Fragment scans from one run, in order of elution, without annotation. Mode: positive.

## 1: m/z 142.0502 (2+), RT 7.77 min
81.0455:9 82.0487:18 96.0452:13 96.0641:9 97.0292:6 124.0396:100 124.0590:51 142.0503:20

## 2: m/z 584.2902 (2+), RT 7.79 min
70.0658:31 84.0450:28 86.0970:18 116.0708:21 132.1019:23 209.0926:4 227.1026:100 358.1971:39 453.1978:55

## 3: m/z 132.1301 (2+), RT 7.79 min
86.0971:100

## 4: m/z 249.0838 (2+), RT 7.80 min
77.8088:1 78.5588:2 78.6269:1 78.6321:1 78.6422:1 78.6472:1 78.6602:1 78.6705:1 78.7167:1 78.7234:2 78.7466:1 82.1948:1 85.8203:1 85.8564:1 85.9402:1 86.0439:1 89.9950:1 90.0008:2 90.1290:1 104.0040:1 107.8727:2 109.4048:1 120.0656:1 131.4673:1 171.6701:1 217.3262:1 221.1026:1 249.0842:100

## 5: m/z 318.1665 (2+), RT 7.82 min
56.0503:6 70.0659:100 74.0608:14 120.0658:7 171.1128:25 199.1076:32 217.1183:57 257.1130:4 300.1551:12 318.1650:90

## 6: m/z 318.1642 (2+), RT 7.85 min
56.0504:5 70.0659:100 74.0608:14 120.0657:6 171.1128:27 199.1077:31 217.1183:58 257.1128:4 300.1553:12 318.1645:90

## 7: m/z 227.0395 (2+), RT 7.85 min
56.0504:5 70.0659:53 84.0451:67 116.0710:100 181.0972:20 209.0922:16

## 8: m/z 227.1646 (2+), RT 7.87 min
56.0504:4 70.0659:44 84.0451:54 116.0709:100 181.0971:19 209.0923:16

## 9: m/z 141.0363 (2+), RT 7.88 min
81.0454:47 95.0609:19 123.0555:100

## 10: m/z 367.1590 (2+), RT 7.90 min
81.0455:25 95.0609:11 123.0555:24 141.0659:100

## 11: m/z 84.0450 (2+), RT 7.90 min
56.0504:34 57.1691:1 58.9373:1 77.7495:1 77.9456:1 78.7927:1 78.9909:1 84.0451:100 86.3668:1 86.3796:1 96.2297:1

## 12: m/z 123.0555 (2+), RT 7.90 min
68.0503:5 81.0454:100 95.0610:43 123.0556:90

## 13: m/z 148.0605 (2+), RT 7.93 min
60.0452:56 70.0295:6 88.0399:100 102.0378:8 102.0555:7 106.0503:96 130.0500:7 131.0343:4 148.0609:6

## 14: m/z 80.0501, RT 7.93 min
53.0394:2 80.0502:100

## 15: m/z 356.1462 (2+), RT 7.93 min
70.0659:28 84.0451:29 84.0814:6 116.0709:35 117.0744:6 130.0859:9 181.0978:4 209.0922:6 227.1026:100

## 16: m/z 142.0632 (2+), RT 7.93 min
81.0454:16 82.0428:5 82.0486:30 95.0610:4 96.0642:16 124.0392:4 124.0593:100

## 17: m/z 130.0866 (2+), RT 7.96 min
56.0503:4 84.0451:100 84.0814:19 130.0864:5

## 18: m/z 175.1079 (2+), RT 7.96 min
55.0551:9 72.0816:100 118.0866:78 129.1025:98 157.0974:5 175.1078:10

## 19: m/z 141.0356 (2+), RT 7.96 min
81.0454:49 95.0609:21 123.0555:100

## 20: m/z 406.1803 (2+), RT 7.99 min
68.0503:3 70.0659:28 80.0504:3 81.0342:5 84.0451:4 84.0813:5 97.0288:3 106.0654:3 110.0604:7 112.0761:8 124.0758:3 134.0602:3 147.0766:3 196.0973:4 214.1072:5 225.0871:3 232.1187:4 244.1293:11 317.1143:4 322.1400:13 334.1425:3 352.1501:11 370.1606:81 388.1711:26 406.1817:100

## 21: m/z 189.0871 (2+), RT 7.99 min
84.0451:63 129.0656:4 130.0500:100 143.0809:3 147.0765:7 172.0604:15 189.0904:3

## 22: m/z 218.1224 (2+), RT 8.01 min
56.0504:10 57.0538:7 70.0659:49 71.0692:28 74.0608:50 75.0641:20 116.0709:90 117.0744:100 158.0816:5 172.0967:16 200.1112:19 218.1218:85

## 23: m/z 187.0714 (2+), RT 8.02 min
56.0503:5 70.0659:7 76.0401:27 84.0451:100 116.0710:28 141.0659:3 187.0715:18

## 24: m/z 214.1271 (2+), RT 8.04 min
70.0659:100 71.0692:62 116.0709:17 117.0744:15 214.1267:99

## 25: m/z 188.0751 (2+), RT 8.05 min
70.0658:9 71.0692:10 76.0401:34 77.0434:12 84.0451:95 85.0483:100 91.0549:8 115.0543:9 116.0710:29 117.0746:37 118.0654:35 142.0863:6 143.0730:10 144.0807:16 146.0601:75 170.0617:6 170.0815:11 188.0719:76

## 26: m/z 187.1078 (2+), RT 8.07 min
56.0504:4 70.0660:9 76.0401:27 84.0451:100 116.0710:31 187.1076:12

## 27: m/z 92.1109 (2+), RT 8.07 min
60.0577:5 61.0654:16 63.4781:4 64.4133:4 64.8011:4 72.0221:5 74.0875:81 75.1478:5 75.2206:4 77.9420:6 78.4060:5 78.4150:5 78.4194:6 78.4251:5 78.4310:6 78.4401:4 78.4451:5 78.5289:4 81.9380:6 81.9427:5 81.9552:5 81.9757:4 85.7220:4 85.7855:6 92.1108:100 94.0980:4 107.8758:5 109.1231:5

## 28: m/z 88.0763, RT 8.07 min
70.0659:26 88.0764:100

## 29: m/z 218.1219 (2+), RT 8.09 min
56.0504:11 57.0537:6 70.0659:45 71.0692:28 74.0608:45 75.0640:21 116.0709:100 117.0744:95 172.0977:9 200.1111:22 218.1220:99

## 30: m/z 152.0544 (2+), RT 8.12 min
56.0503:93 59.0500:46 61.0114:5 63.0073:60 73.0655:7 74.0244:5 74.0607:5 89.0227:9 102.0555:24 104.0530:10 106.0490:100 117.0912:5 134.0599:5 135.0274:73 135.1014:5 152.0553:38

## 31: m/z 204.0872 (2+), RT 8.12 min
60.0452:42 70.0659:14 71.0694:4 80.0500:5 84.0451:26 96.0453:10 97.0290:42 98.0608:14 116.0710:16 117.0744:26 126.0552:69 138.0552:12 144.0657:100 156.0660:15 168.0657:23 186.0759:20 187.0713:15 204.0870:30

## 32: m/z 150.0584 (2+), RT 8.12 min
56.0504:71 61.0115:52 74.0244:5 74.0608:5 87.0270:9 102.0555:25 104.0534:100 133.0319:69 150.0584:22

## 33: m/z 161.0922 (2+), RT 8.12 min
79.3087:3 79.3137:4 90.0555:100 100.0761:4 115.0868:21 152.8703:3 161.0921:65

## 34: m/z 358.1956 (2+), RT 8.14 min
69.0708:9 70.0659:24 84.0451:17 86.0971:51 116.0710:21 132.1021:93 181.0971:4 209.0923:5 227.1027:100 304.1654:8 323.0976:10 358.1991:13

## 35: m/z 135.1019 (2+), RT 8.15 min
58.9389:20 59.0500:58 63.0074:68 70.6998:16 72.6631:17 72.7358:15 73.0656:68 75.8523:18 75.9702:15 75.9955:22 77.9489:16 79.1324:15 79.1390:17 79.1969:20 79.2266:18 79.3378:21 80.5084:15 82.6489:15 82.6673:17 82.7427:17 86.5926:15 89.0228:100 94.9211:16 95.1898:15 99.6560:17 121.7963:16 131.0453:23 152.8582:23

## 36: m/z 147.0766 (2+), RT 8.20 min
58.0660:6 58.6534:4 64.9283:5 69.0343:8 72.2227:5 75.3386:4 78.6096:5 78.6165:5 78.6642:5 82.0811:5 82.1412:4 82.1682:4 84.0452:21 85.7845:6 85.9460:6 86.0064:4 86.0608:28 86.3610:8 89.9904:5 98.7514:4 99.0639:4 103.9874:5 104.0713:16 112.0401:8 123.9650:18 129.0552:14 129.0658:100 147.0767:6

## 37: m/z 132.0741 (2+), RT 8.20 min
69.0707:12 86.0971:100

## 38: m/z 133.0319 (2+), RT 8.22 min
53.0394:4 57.0344:4 58.9958:10 61.0115:61 70.0741:5 72.0035:4 74.9905:4 75.0270:4 77.0062:3 85.0114:6 85.0290:14 86.0972:10 87.0269:100 87.1003:43 105.0009:5 105.0372:5 133.0319:66

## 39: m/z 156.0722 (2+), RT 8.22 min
60.0574:84 63.0182:53 77.0281:6 78.0678:5 91.0404:7 107.0658:22 109.0637:100 138.0486:68 156.0723:24

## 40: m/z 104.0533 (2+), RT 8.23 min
56.0503:38 61.0115:100

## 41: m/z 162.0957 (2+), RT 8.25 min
56.0503:20 58.9363:3 61.0115:6 68.0503:5 70.0659:16 71.0499:4 74.0606:19 75.9261:3 82.8400:4 82.9602:3 88.0396:4 90.0554:26 91.0530:5 91.0590:29 98.0606:87 99.0446:16 102.0554:35 107.8771:5 114.0551:11 116.0708:27 116.0903:10 120.0658:6 121.0397:9 121.7835:3 138.5627:3 144.0656:100 145.0500:5 162.0956:51

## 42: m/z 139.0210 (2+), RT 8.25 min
66.0347:10 68.0503:5 93.0453:64 95.0610:25 97.0404:4 121.0400:100

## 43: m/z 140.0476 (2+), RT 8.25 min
66.0347:4 67.0380:6 93.0454:11 94.0486:49 95.0613:4 96.0642:20 122.0436:100

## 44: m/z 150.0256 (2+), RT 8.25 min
56.0504:72 61.0115:52 74.0245:6 74.0608:5 84.0450:3 87.0270:7 102.0554:24 104.0534:100 133.0319:69

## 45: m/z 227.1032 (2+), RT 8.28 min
56.0503:4 70.0659:52 83.0608:5 84.0451:67 110.0717:14 116.0709:100 181.0969:19 209.0909:18 227.1021:69

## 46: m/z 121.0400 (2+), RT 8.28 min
66.0347:9 93.0453:48 121.0400:100

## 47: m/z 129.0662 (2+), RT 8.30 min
56.0140:29 58.0660:40 58.9326:3 69.0343:63 73.0407:19 73.3973:4 73.4078:3 73.4257:3 76.5531:4 76.5693:4 76.6305:3 77.9387:3 79.9173:6 79.9497:3 80.0295:4 83.5081:4 83.6282:3 84.0451:90 84.0814:64 86.0607:100 86.3573:4 87.3466:4 91.5238:3 95.8624:4 101.0715:10 107.8750:4 112.0395:21 129.0658:44

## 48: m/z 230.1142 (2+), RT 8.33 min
70.0300:3 70.0659:52 76.1181:3 79.4101:2 79.4345:3 79.4639:3 82.9773:2 83.0868:2 86.8136:2 86.8479:3 86.8535:2 87.0560:8 100.0240:2 110.0240:3 116.0709:26 125.0708:14 131.8551:2 159.0757:2 171.0761:30 172.0608:7 195.0765:39 196.0605:69 212.1031:8 213.0871:48 230.1139:100

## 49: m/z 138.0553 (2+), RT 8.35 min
53.0394:1 63.0181:2 65.0395:1 67.0551:1 69.0343:1 78.0346:1 91.0402:4 92.0501:5 93.0577:1 94.0657:11 96.0449:6 110.0604:8 138.0552:100

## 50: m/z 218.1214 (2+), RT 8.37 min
56.0503:15 57.0344:4 57.0538:8 60.0452:14 61.0487:5 70.0659:56 71.0692:30 74.0608:48 75.0640:26 84.0450:34 85.0483:32 88.0399:4 106.0502:59 107.0538:34 114.0553:5 116.0709:91 117.0744:100 127.0584:5 159.0755:9 172.0798:7 172.0969:7 200.0741:11 200.1110:18 200.1295:4 201.0766:6 218.1216:96

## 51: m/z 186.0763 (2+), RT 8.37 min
53.0395:4 55.0552:4 56.0505:3 60.0452:22 68.0503:8 69.0343:9 70.0659:8 80.0501:10 81.0344:7 84.0450:12 96.0450:41 97.0289:18 98.0604:30 99.0450:4 108.0448:8 109.0292:6 126.0552:55 127.0392:8 138.0549:82 144.0656:100 150.0550:4 168.0656:14 186.0760:41

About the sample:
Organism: Homo sapiens
MS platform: Thermo Q Exactive HF hybrid Orbitrap
Clinical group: peanut allergic
Time: infancy
Material: feces
Run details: chromatography: HILIC; SeQuant ZIC-pHILIC (150 x 2.1 mm,5um); allergic infant: Allergic infant
Data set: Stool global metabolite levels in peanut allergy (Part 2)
